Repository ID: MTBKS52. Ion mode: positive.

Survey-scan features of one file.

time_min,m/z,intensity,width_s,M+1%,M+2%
16.91,273.160,1.1e1,5,-,-
16.92,512.518,6.3e1,8,-,-
16.92,579.569,6.1e1,6,-,-
16.92,567.558,5.3e1,3,-,-
16.92,563.524,4.6e1,32,-,-
16.92,414.266,4.5e1,3,-,-
16.92,619.594,4.1e1,4,-,-
16.92,631.579,4.1e1,6,-,-
16.92,601.537,3.9e1,3,-,-
16.92,584.598,3.0e1,5,-,-
16.92,525.528,2.8e1,5,-,-
16.92,186.144,1.6e1,5,-,-
16.92,357.253,1.5e1,3,-,-
16.93,406.328,5.9e1,17,-,-
16.93,537.506,3.7e1,7,-,-
16.94,619.586,5.4e1,11,-,-
16.94,637.632,4.6e1,6,-,-
16.94,539.527,4.5e1,3,-,-
16.94,617.571,3.9e1,8,-,-
16.94,728.677,2.9e1,5,-,-
16.94,685.642,1.8e1,2,-,-
16.94,464.419,1.1e1,5,-,-
16.95,638.648,5.6e1,6,-,-
16.95,561.503,3.6e1,5,-,-
16.95,469.928,3.3e1,6,-,-
16.95,663.653,5.0e1,10,-,-
16.95,649.629,4.9e1,6,-,-
16.95,647.620,4.1e1,11,-,-
16.95,521.485,3.0e1,5,-,-
16.95,523.496,3.0e1,7,-,-
16.95,543.473,2.0e1,4,-,-
16.95,760.739,1.4e1,5,-,-
16.95,641.539,1.4e1,6,-,-
16.96,595.591,6.0e1,7,-,-
16.96,518.464,3.8e1,7,-,-
16.96,599.529,3.3e1,4,-,-
16.96,673.649,3.1e1,4,-,-
16.96,838.813,2.3e1,8,-,-
16.96,711.666,1.9e1,4,-,-
16.97,665.671,3.2e1,5,-,-
16.97,597.490,1.8e1,4,-,-
16.98,534.489,5.9e1,8,-,-
16.98,583.596,4.9e1,9,-,-
16.98,706.715,3.7e1,3,-,-
16.98,684.625,3.3e1,10,-,-
16.98,634.865,3.3e1,11,-,-
16.98,572.516,3.2e1,7,-,-
16.98,677.650,3.2e1,4,-,-
16.98,544.482,2.7e1,4,-,-
16.99,265.958,6.6e1,5,-,-
16.99,566.884,4.2e1,4,-,-
16.99,519.449,2.4e1,4,-,-
16.99,651.841,1.3e1,4,-,-
17.00,597.618,4.2e1,8,-,-
17.00,147.929,1.2e1,5,-,-
17.01,602.546,6.5e1,7,-,-
17.01,512.508,5.1e1,5,-,-
17.01,673.633,3.0e1,4,-,-
17.01,741.868,2.7e1,5,-,-
17.01,360.319,2.2e1,4,-,-
17.01,478.440,1.8e1,2,-,-
17.01,494.455,3.7e1,6,-,-
17.01,974.797,1.4e1,4,-,-
17.02,560.510,5.4e1,4,-,-
17.02,680.675,5.0e1,8,-,-
17.02,713.654,1.6e1,4,-,-
17.04,652.663,6.4e1,11,-,-
17.04,647.616,4.7e1,3,-,-
17.04,734.768,3.7e1,5,-,-
17.04,454.441,1.8e1,4,-,-
17.04,736.734,1.8e1,3,-,-
17.04,407.335,1.5e1,5,-,-
17.04,876.768,1.0e1,3,-,-
17.05,526.534,6.7e1,4,-,-
17.05,115.085,6.7e1,40,-,-
17.05,563.517,5.0e1,5,-,-
17.05,520.480,4.9e1,9,-,-
17.05,809.852,2.4e1,3,-,-
17.05,756.707,2.0e1,6,-,-
17.05,490.431,1.5e1,8,-,-
17.05,740.703,1.4e1,4,-,-
17.06,612.546,5.4e1,5,-,-
17.06,569.571,4.2e1,4,-,-
17.06,661.630,4.1e1,3,-,-
17.06,506.463,3.9e1,33,-,-
17.06,535.496,3.8e1,5,-,-
17.06,693.679,3.2e1,5,-,-
17.06,545.473,2.3e1,4,-,-
17.06,530.840,1.6e1,4,-,-
17.06,643.580,4.3e1,4,-,-
17.06,700.664,4.2e1,3,-,-
17.06,684.636,3.7e1,10,-,-
17.06,509.481,3.7e1,17,-,-
17.06,514.522,3.6e1,8,-,-
17.06,399.302,3.2e1,7,-,-
17.06,170.093,1.6e1,14,-,-
17.07,537.513,5.3e1,10,-,-
17.07,157.080,5.1e1,3,-,-
17.07,146.981,4.9e1,21,-,-
17.07,541.535,4.5e1,7,-,-
17.07,572.511,4.4e1,6,-,-
17.07,605.890,2.2e1,3,-,-
17.07,933.520,2.0e1,6,-,-
17.07,486.498,2.0e1,6,-,-
17.08,628.571,5.9e1,13,-,-
17.08,566.889,5.1e1,5,-,-
17.08,675.655,4.7e1,12,-,-
17.08,556.575,4.4e1,7,-,-
17.08,714.671,4.3e1,4,-,-
17.08,599.514,3.6e1,5,-,-
17.08,802.778,3.1e1,12,-,-
17.08,756.754,1.7e1,7,-,-
17.09,623.622,6.5e1,8,-,-
17.09,649.640,6.0e1,7,-,-
17.09,704.704,5.3e1,6,-,-
17.09,508.482,4.7e1,4,-,-
17.09,541.553,2.9e1,5,-,-
17.09,516.443,2.5e1,15,-,-
17.09,464.419,2.0e1,5,-,-
17.09,1006.737,1.5e1,7,-,-
17.10,565.539,6.2e1,19,-,-
17.10,600.539,5.8e1,20,-,-
17.10,573.497,4.2e1,3,-,-
17.10,535.488,4.1e1,13,-,-
17.10,706.722,3.7e1,5,-,-
17.10,544.489,3.5e1,4,-,-
17.10,730.723,3.1e1,5,-,-
17.10,411.348,2.8e1,6,-,-
17.10,466.433,2.4e1,15,-,-
17.10,683.632,2.3e1,5,-,-
17.10,651.856,1.8e1,5,-,-
17.11,642.585,6.6e1,11,-,-
17.11,553.537,5.9e1,7,-,-
17.11,597.598,5.3e1,8,-,-
17.11,659.606,4.7e1,11,-,-
17.11,525.509,4.6e1,4,-,-
17.11,670.603,4.3e1,5,-,-
17.11,519.471,2.4e1,9,-,-
17.11,102.088,2.1e1,15,-,-
17.12,577.540,6.7e1,47,-,-
17.12,692.694,6.5e1,7,-,-
17.12,609.610,6.3e1,3,-,-
17.12,586.531,5.5e1,19,-,-
17.12,601.533,4.8e1,6,-,-
17.12,523.501,4.5e1,6,-,-
17.12,691.684,3.6e1,8,-,-
17.12,492.453,2.6e1,4,-,-
17.12,741.872,2.6e1,3,-,-
17.12,497.491,2.5e1,3,-,-
17.12,105.954,1.7e1,5,-,-
17.12,304.966,1.6e1,6,-,-
17.12,566.877,6.3e1,2,-,-
17.12,631.586,5.8e1,12,-,-
17.12,647.630,5.6e1,3,-,-
17.12,641.570,3.9e1,6,-,-
17.12,613.532,3.8e1,6,-,-
17.12,500.510,3.0e1,8,-,-
17.12,385.288,2.4e1,10,-,-
17.13,605.577,6.8e1,5,-,-
17.13,686.644,6.4e1,17,-,-
17.13,567.556,6.3e1,9,-,-
17.13,656.608,6.0e1,15,-,-
17.13,537.507,5.9e1,18,-,-
17.13,634.874,5.7e1,11,-,-
17.13,677.675,4.1e1,4,-,-
17.13,447.911,2.2e1,7,-,-
17.13,327.244,1.9e1,10,-,-
17.14,591.554,6.4e1,6,-,-
17.14,625.622,5.6e1,4,-,-
17.14,655.563,2.6e1,4,-,-
17.14,735.717,1.9e1,5,-,-
17.15,611.605,6.0e1,5,-,-
17.15,684.632,5.3e1,8,-,-
17.15,698.658,4.7e1,13,-,-
17.15,531.366,3.7e1,4,-,-
17.15,368.389,3.4e1,3,-,-
17.16,413.271,6.4e1,5,-,-
17.16,546.489,5.7e1,5,-,-
17.16,732.734,4.6e1,6,-,-
17.16,528.548,3.4e1,10,-,-
17.17,512.512,6.3e1,32,-,-
17.17,600.548,6.3e1,5,-,-
17.17,535.493,4.2e1,7,-,-
17.17,714.685,4.1e1,7,-,-
17.17,393.294,3.5e1,6,-,-
17.17,186.143,1.5e1,4,-,-
17.17,566.886,6.7e1,4,-,-
17.17,838.839,4.5e1,6,-,-
17.17,587.515,4.1e1,10,-,-
17.17,802.791,3.4e1,8,-,-
17.17,673.877,2.5e1,6,-,-
17.18,702.686,6.4e1,11,-,-
17.18,615.549,5.0e1,5,-,-
17.18,770.841,5.0e1,6,-,-
17.18,572.511,4.9e1,6,-,-
17.18,527.525,3.8e1,7,-,-
17.18,129.988,3.4e1,10,-,-
17.18,701.652,3.2e1,6,-,-
17.18,514.516,3.1e1,8,-,-
17.18,507.452,3.0e1,7,-,-
17.19,702.853,5.8e1,7,-,-
17.19,551.524,5.7e1,13,-,-
17.19,469.925,4.4e1,17,-,-
17.19,716.677,3.9e1,5,-,-
17.19,480.448,3.2e1,7,-,-
17.19,537.908,2.5e1,13,-,-
17.19,229.136,1.0e1,5,-,-
17.20,617.572,5.7e1,11,-,-
17.20,589.539,5.4e1,5,-,-
17.20,555.560,3.9e1,4,-,-
17.20,484.490,3.4e1,9,-,-
17.20,492.444,3.1e1,16,-,-
17.20,341.257,2.5e1,4,-,-
17.20,909.772,1.3e1,4,-,-
17.21,534.495,6.4e1,13,-,-
17.21,496.479,5.1e1,17,-,-
17.21,651.664,5.0e1,5,-,-
17.22,581.580,6.3e1,7,-,-
17.22,546.499,5.6e1,9,-,-
17.22,625.643,4.6e1,6,-,-
17.22,629.574,4.2e1,6,-,-
17.22,691.689,4.1e1,3,-,-
17.22,742.709,2.8e1,9,-,-
17.23,672.640,6.3e1,7,-,-
17.23,663.659,5.8e1,20,-,-
17.23,399.321,5.2e1,4,-,-
17.23,724.664,3.4e1,4,-,-
17.23,802.781,3.2e1,8,-,-
17.23,671.612,3.0e1,8,-,-
17.23,707.729,2.7e1,4,-,-
17.23,754.725,1.9e1,4,-,-
17.23,147.932,1.2e1,4,-,-
17.23,510.495,6.7e1,24,-,-
17.23,558.493,4.3e1,4,-,-
17.23,338.340,4.3e1,7,-,-
17.23,452.413,2.4e1,6,-,-
17.23,478.424,1.7e1,5,-,-
17.23,598.820,1.7e1,5,-,-
17.24,609.612,6.4e1,7,-,-
17.24,611.626,4.5e1,7,-,-
17.24,673.621,4.3e1,5,-,-
17.24,494.456,3.8e1,5,-,-
17.24,571.481,2.7e1,8,-,-
17.25,560.510,6.8e1,15,-,-
17.25,498.897,6.7e1,4,-,-
17.25,581.565,6.0e1,4,-,-
17.25,1347.869,4.9e1,6,109,81
17.25,708.740,4.0e1,6,-,-
17.25,688.426,3.8e1,6,-,-
17.25,725.662,2.2e1,3,-,-
17.25,149.930,1.6e1,3,-,-
17.25,503.422,1.6e1,10,-,-
17.26,520.476,5.3e1,5,51,-
17.26,736.524,4.6e1,7,-,-
17.26,777.532,4.5e1,8,67,-
17.26,906.811,3.7e1,7,-,-
17.26,525.518,3.6e1,6,-,-
17.26,737.540,3.6e1,5,-,-
17.26,693.707,3.1e1,4,-,-
17.26,529.446,2.1e1,5,-,-
17.26,695.734,1.9e1,3,-,-
17.26,438.393,1.8e1,3,-,-
17.27,614.548,5.7e1,3,-,-
17.27,441.302,3.5e1,5,-,-
17.27,129.986,3.2e1,9,-,-
17.27,974.815,2.7e1,4,-,-
17.27,355.283,2.6e1,4,-,-
17.27,470.461,2.5e1,12,-,-
17.27,1075.705,2.2e1,4,-,-
17.27,486.503,1.7e1,6,-,-
17.28,597.598,5.4e1,7,-,-
17.28,706.712,5.0e1,7,-,-
17.28,752.523,4.3e1,3,-,-
17.28,556.574,3.9e1,3,-,-
17.28,443.324,3.9e1,7,-,-
17.28,544.489,3.2e1,7,-,-
17.28,534.495,6.3e1,3,-,-
17.28,549.507,4.6e1,6,-,-
17.28,406.327,3.6e1,5,-,-
17.28,570.483,3.3e1,7,-,-
17.28,466.427,1.9e1,3,-,-
17.28,505.447,1.7e1,5,-,-
17.29,157.083,4.7e1,13,-,-
17.29,625.628,4.3e1,4,-,-
17.29,498.492,4.1e1,9,-,-
17.29,722.512,2.6e1,4,-,-
17.29,495.469,2.4e1,11,-,-
17.30,649.644,6.2e1,7,-,-
17.30,565.539,6.1e1,6,-,-
17.30,563.525,5.2e1,25,-,-
17.30,575.399,3.4e1,7,-,-
17.30,741.853,3.2e1,6,-,-
17.30,707.712,2.8e1,4,-,-
17.30,472.478,2.0e1,5,-,-
17.30,449.364,1.6e1,2,-,-
17.31,642.588,5.5e1,7,-,-
17.31,597.612,5.5e1,7,-,-
17.31,468.454,2.9e1,10,-,-
17.31,243.944,2.1e1,5,-,-
17.31,557.464,2.1e1,5,-,-
17.31,743.707,2.0e1,3,-,-
17.31,499.506,1.5e1,4,-,-
17.31,197.972,1.2e1,4,-,-
17.32,526.530,6.7e1,3,-,-
17.32,665.668,5.0e1,3,-,-
17.32,532.479,4.8e1,6,-,-
17.32,482.469,4.5e1,5,-,-
17.32,675.654,4.3e1,9,-,-
17.32,629.567,4.2e1,5,-,-
17.32,657.582,3.4e1,4,-,-
17.32,514.533,2.8e1,7,-,-
17.32,669.592,2.5e1,5,-,-
17.33,422.337,6.6e1,5,-,-
17.33,678.684,6.0e1,4,-,-
17.33,508.475,5.1e1,13,-,-
17.33,443.330,4.5e1,9,-,-
17.33,558.498,4.2e1,6,-,-
17.33,542.557,3.5e1,3,-,-
17.33,507.454,2.2e1,4,-,-
17.34,589.538,6.6e1,9,-,-
17.34,637.622,6.0e1,12,-,-
17.34,572.506,4.8e1,9,-,-
17.34,838.826,4.5e1,8,-,-
17.34,494.469,4.2e1,12,-,-
17.34,1006.768,1.7e1,5,-,-
17.34,583.600,5.3e1,6,-,-
17.34,527.533,3.9e1,4,-,-
17.34,923.800,1.4e1,7,-,-
17.35,656.609,6.2e1,10,-,-
17.35,438.397,1.4e1,8,-,-
17.35,102.128,1.2e1,7,-,-
17.36,487.357,4.7e1,9,-,-
17.36,643.579,4.5e1,6,-,-
17.36,129.988,3.3e1,19,-,-
17.36,724.663,3.0e1,5,-,-
17.36,974.799,2.8e1,4,-,-
17.36,447.903,2.3e1,5,-,-
17.37,587.519,4.8e1,4,-,-
17.37,561.508,4.4e1,10,-,-
17.37,732.718,3.7e1,10,-,-
17.37,514.525,3.3e1,6,-,-
17.37,516.446,2.4e1,13,-,-
17.37,651.858,2.1e1,7,-,-
17.38,702.859,6.1e1,17,-,-
17.38,651.655,4.9e1,9,-,-
17.38,698.654,4.6e1,8,-,-
17.38,689.645,3.6e1,5,-,-
17.38,728.695,3.4e1,4,-,-
17.38,533.476,3.2e1,8,-,-
17.38,186.144,2.1e1,6,-,-
17.39,579.550,6.8e1,5,-,-
17.39,670.613,5.7e1,10,-,-
17.39,665.648,4.6e1,9,-,-
17.39,682.619,3.5e1,5,-,-
17.39,401.935,3.3e1,13,-,-
17.39,742.690,2.9e1,5,-,-
17.39,740.703,2.3e1,7,-,-
17.39,539.524,5.0e1,7,-,-
17.39,496.477,4.7e1,15,-,-
17.39,714.679,4.4e1,10,-,-
17.39,802.789,4.0e1,4,-,-
17.39,657.590,3.8e1,5,-,-
17.39,698.217,3.1e1,9,-,-
17.39,518.457,2.9e1,3,-,-
17.39,468.442,2.5e1,5,-,-
17.39,699.208,2.3e1,7,-,-
17.40,631.578,5.4e1,6,-,-
17.40,157.083,5.2e1,8,-,-
17.40,575.520,4.7e1,3,-,-
17.40,613.555,4.4e1,5,-,-
17.40,684.211,2.7e1,8,-,-
17.40,756.711,2.1e1,3,-,-
17.40,186.149,2.0e1,4,-,-
17.40,102.092,1.4e1,5,-,-
17.41,581.568,6.6e1,6,-,-
17.41,678.668,6.5e1,3,-,-
17.41,666.696,5.7e1,5,-,-
17.41,542.553,4.1e1,7,-,-
17.41,639.652,3.6e1,3,-,-
17.41,766.717,1.5e1,3,-,-
17.42,526.525,6.8e1,21,-,-
17.42,532.472,4.7e1,4,-,-
17.42,601.534,4.3e1,6,-,-
17.42,712.664,3.1e1,12,-,-
17.42,243.941,2.4e1,4,-,-
17.42,751.518,2.4e1,4,-,-
17.42,103.956,2.3e1,9,-,-
17.43,534.501,6.5e1,5,-,-
17.43,498.893,6.5e1,9,-,-
17.43,704.694,5.0e1,8,-,-
17.43,675.645,4.7e1,8,-,-
17.43,482.462,3.8e1,10,-,-
17.43,447.888,2.4e1,7,-,-
17.43,472.483,1.8e1,6,-,-
17.44,684.638,5.0e1,15,-,-
17.44,586.524,4.9e1,3,-,-
17.44,558.497,4.3e1,7,-,-
17.44,802.775,3.0e1,4,-,-
17.44,938.759,2.4e1,5,-,-
17.44,787.837,2.0e1,6,-,-
